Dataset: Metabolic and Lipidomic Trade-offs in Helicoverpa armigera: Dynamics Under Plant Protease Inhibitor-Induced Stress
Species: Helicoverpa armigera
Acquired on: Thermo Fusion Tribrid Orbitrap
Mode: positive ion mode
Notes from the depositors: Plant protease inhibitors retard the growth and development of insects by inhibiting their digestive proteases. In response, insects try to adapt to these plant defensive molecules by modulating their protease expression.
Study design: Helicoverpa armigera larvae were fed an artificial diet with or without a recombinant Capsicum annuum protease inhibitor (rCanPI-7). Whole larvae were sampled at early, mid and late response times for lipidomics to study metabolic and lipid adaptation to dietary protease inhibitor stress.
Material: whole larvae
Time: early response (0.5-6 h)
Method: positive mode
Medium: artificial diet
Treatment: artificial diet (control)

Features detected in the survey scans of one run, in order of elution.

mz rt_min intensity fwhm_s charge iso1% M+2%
689.207 0.54 5.3e4 4 - - -
365.103 0.55 6.1e5 5 1 13 -
379.118 0.55 4.4e5 5 - - -
541.170 0.55 3.9e5 5 - - -
334.111 0.55 2.3e5 6 - - -
527.155 0.55 1.8e5 5 - - -
384.769 0.55 1.2e5 8 2 46 -
453.174 0.55 1.1e5 6 - - -
430.154 0.55 4.4e4 6 - - -
657.872 0.55 4.1e4 5 2 88 -
311.131 0.55 4.1e4 5 - - -
485.355 0.58 3.4e5 7 1 32 -
387.152 0.58 3.0e5 13 1 20 -
282.118 0.58 2.9e5 6 - - -
266.158 0.58 2.8e5 9 - - -
519.189 0.58 2.7e5 7 1 25 -
563.218 0.58 2.6e5 8 1 26 -
494.184 0.58 2.5e5 8 1 21 -
502.215 0.58 1.6e5 6 - - -
522.199 0.58 1.6e5 7 1 22 -
267.143 0.58 1.5e5 8 - - -
325.110 0.58 1.5e5 8 - - -
521.332 0.58 1.4e5 4 - - -
360.147 0.58 1.2e5 8 - - -
315.110 0.58 1.1e5 6 - - -
354.127 0.58 1.1e5 6 - - -
362.190 0.58 1.0e5 6 - - -
578.210 0.58 8.8e4 10 - - -
298.095 0.58 8.7e4 11 - - -
389.179 0.58 8.0e4 10 - - -
294.153 0.58 7.8e4 8 - - -
608.382 0.58 7.3e4 10 - - -
357.137 0.58 7.3e4 8 - - -
760.431 0.58 7.0e4 8 - - -
284.097 0.58 6.6e4 10 - - -
312.127 0.58 6.6e4 13 - - -
684.251 0.58 6.4e4 9 - - -
286.149 0.58 6.2e4 8 - - -
264.142 0.58 6.1e4 10 - - -
634.251 0.58 5.8e4 6 - - -
436.132 0.58 5.7e4 6 - - -
487.163 0.58 5.5e4 7 - - -
536.215 0.58 5.4e4 7 - - -
324.105 0.58 5.4e4 8 - - -
498.300 0.58 5.3e4 6 - - -
375.164 0.58 5.1e4 8 - - -
347.133 0.58 5.0e4 10 - - -
288.165 0.58 4.8e4 6 - - -
273.142 0.58 4.7e4 8 - - -
604.350 0.58 4.5e4 8 - - -
650.283 0.58 4.4e4 6 - - -
298.113 0.58 4.4e4 8 - - -
285.133 0.58 4.3e4 10 - - -
666.415 0.58 4.3e4 8 - - -
428.246 0.58 4.2e4 10 - - -
255.132 0.58 4.1e4 8 - - -
289.138 0.58 3.8e4 15 - - -
314.169 0.58 3.8e4 8 - - -
280.116 0.58 3.8e4 10 - - -
265.110 0.61 6.8e5 11 1 13 -
261.129 0.61 5.4e5 11 1 11 -
282.047 0.61 4.2e5 9 - - -
381.077 0.61 4.0e5 8 1 12 -
254.159 0.61 3.6e5 10 1 10 -
307.042 0.61 3.3e5 7 - - -
280.090 0.61 2.6e5 10 - - -
557.144 0.61 2.5e5 7 - - -
395.092 0.61 1.8e5 8 - - -
260.051 0.61 1.8e5 7 - - -
388.251 0.61 1.7e5 11 1 17 -
273.046 0.61 1.7e5 7 - - -
279.132 0.61 1.5e5 10 - - -
432.277 0.61 1.4e5 11 1 20 -
543.129 0.61 1.3e5 7 - - -
322.052 0.61 1.2e5 9 - - -
476.303 0.61 1.2e5 12 - - -
327.199 0.61 1.2e5 11 - - -
515.113 0.61 1.2e5 9 - - -
520.329 0.61 1.1e5 7 - - -
336.068 0.61 1.1e5 7 - - -
480.278 0.61 1.1e5 11 1 21 -
336.210 0.61 1.0e5 7 - - -
288.190 0.61 8.5e4 14 - - -
279.142 0.61 8.3e4 11 - - -
339.225 0.61 7.5e4 7 - - -
350.084 0.61 7.2e4 9 - - -
516.298 0.61 7.1e4 8 - - -
269.159 0.61 7.1e4 13 - - -
472.272 0.61 7.0e4 10 - - -
261.143 0.61 6.9e4 9 - - -
305.155 0.61 6.6e4 11 - - -
361.097 0.61 6.5e4 12 - - -
564.355 0.61 6.5e4 12 - - -
474.215 0.61 6.4e4 7 - - -
298.126 0.61 5.8e4 10 - - -
286.174 0.61 5.8e4 11 - - -
282.112 0.61 5.5e4 10 - - -
560.324 0.61 5.5e4 10 - - -
270.190 0.61 5.3e4 10 - - -
326.205 0.61 5.2e4 13 - - -
